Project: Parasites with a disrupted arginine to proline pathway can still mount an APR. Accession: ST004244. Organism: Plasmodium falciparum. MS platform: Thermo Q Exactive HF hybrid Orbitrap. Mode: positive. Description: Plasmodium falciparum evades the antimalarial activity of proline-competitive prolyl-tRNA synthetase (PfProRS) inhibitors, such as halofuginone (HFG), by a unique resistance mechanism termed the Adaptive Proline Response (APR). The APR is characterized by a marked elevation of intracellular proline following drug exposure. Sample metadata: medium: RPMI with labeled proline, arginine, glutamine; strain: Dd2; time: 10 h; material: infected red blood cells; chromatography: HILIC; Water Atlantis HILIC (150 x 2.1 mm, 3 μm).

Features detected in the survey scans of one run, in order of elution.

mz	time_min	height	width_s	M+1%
255.100	8.69	8.4e5	5	10
186.981	8.69	7.3e5	11	-
184.985	8.69	1.8e6	9	-
130.159	8.70	6.8e5	10	-
162.112	8.70	6.6e5	4	9
143.959	8.70	8.3e5	3	5
139.988	8.70	5.5e5	2	-
140.995	8.70	4.5e5	10	-
210.089	8.70	4.3e5	2	-
200.068	8.70	4.1e5	4	9
118.086	8.71	8.2e5	1	-
105.110	8.71	8.0e5	4	-
199.056	8.71	1.1e6	2	-
143.959	8.72	7.4e5	6	5
125.986	8.72	5.0e5	6	-
124.087	8.72	1.1e6	3	-
200.051	8.72	7.2e5	2	-
144.982	8.73	7.8e5	1	-
100.075	8.73	2.7e6	3	-
210.089	8.73	4.4e5	2	-
102.128	8.74	4.5e5	1	-
74.096	8.74	2.2e6	4	-
202.143	8.74	5.5e5	2	18
158.027	8.74	1.8e6	3	-
172.133	8.74	8.7e5	5	-
263.131	8.75	5.5e5	4	11
156.042	8.75	3.7e5	9	-
110.009	8.75	1.4e6	2	-
170.032	8.75	1.2e6	5	-
118.065	8.76	5.7e5	2	-
158.027	8.76	1.8e6	2	-
202.143	8.76	6.6e5	2	-
128.019	8.77	9.6e5	2	-
163.133	8.77	8.6e5	2	-
144.982	8.77	7.8e5	2	-
156.042	8.77	4.5e5	2	-
124.087	8.77	9.7e5	4	-
210.089	8.77	4.9e5	4	-
102.128	8.77	4.5e5	2	-
139.988	8.77	4.5e5	8	-
100.075	8.77	2.6e6	2	-
153.032	8.77	6.0e5	1	-
110.009	8.78	2.0e6	2	-
129.066	8.78	5.1e5	1	-
105.111	8.78	3.8e5	1	-
176.128	8.79	3.0e6	4	9
172.133	8.79	2.3e6	6	9
221.169	8.79	9.0e5	4	4
141.000	8.79	5.9e5	3	-
202.144	8.79	4.6e5	4	-
102.128	8.80	4.2e5	1	-
74.096	8.80	2.1e6	3	-
118.065	8.81	5.5e5	1	-
100.075	8.81	2.9e6	3	-
129.066	8.81	1.8e6	3	5
110.009	8.82	2.4e6	4	14
128.019	8.82	1.4e6	3	-
163.133	8.82	9.6e5	4	-
158.027	8.82	1.7e6	3	-
143.959	8.82	5.6e5	2	-
184.985	8.83	1.2e6	2	-
166.053	8.83	4.8e5	5	6
100.075	8.83	2.8e6	2	-
74.096	8.84	2.2e6	1	-
128.019	8.84	1.3e6	5	13
216.085	8.84	1.1e6	4	-
124.087	8.84	9.7e5	2	-
163.133	8.84	9.0e5	2	-
118.065	8.84	6.1e5	3	-
196.169	8.84	3.1e6	13	15
242.078	8.84	1.2e6	3	-
279.092	8.84	9.4e5	23	-
160.097	8.85	6.8e5	5	-
152.036	8.85	5.3e5	4	-
206.127	8.85	5.0e5	4	-
226.105	8.85	7.0e5	3	-
158.027	8.86	2.2e6	2	-
141.000	8.86	7.6e5	3	-
156.042	8.86	6.1e5	3	-
196.169	8.87	3.1e6	2	-
110.009	8.87	2.4e6	3	4
172.133	8.87	8.1e5	12	-
144.982	8.87	7.0e5	3	-
210.089	8.87	5.1e5	4	-
85.028	8.87	4.6e5	4	-
143.959	8.87	4.4e5	11	-
146.117	8.88	3.1e6	1	-
163.133	8.88	9.1e5	2	-
130.159	8.88	6.5e5	3	-
199.188	8.88	6.1e5	24	-
118.065	8.88	5.7e5	1	-
196.169	8.90	2.9e6	2	-
163.133	8.90	8.8e5	2	-
74.096	8.90	2.3e6	2	-
132.077	8.90	1.4e6	3	-
279.093	8.90	1.0e6	22	-
184.985	8.90	9.2e5	7	-
300.120	8.90	5.0e5	4	14
118.065	8.91	6.1e5	5	-
156.042	8.91	6.0e5	3	-
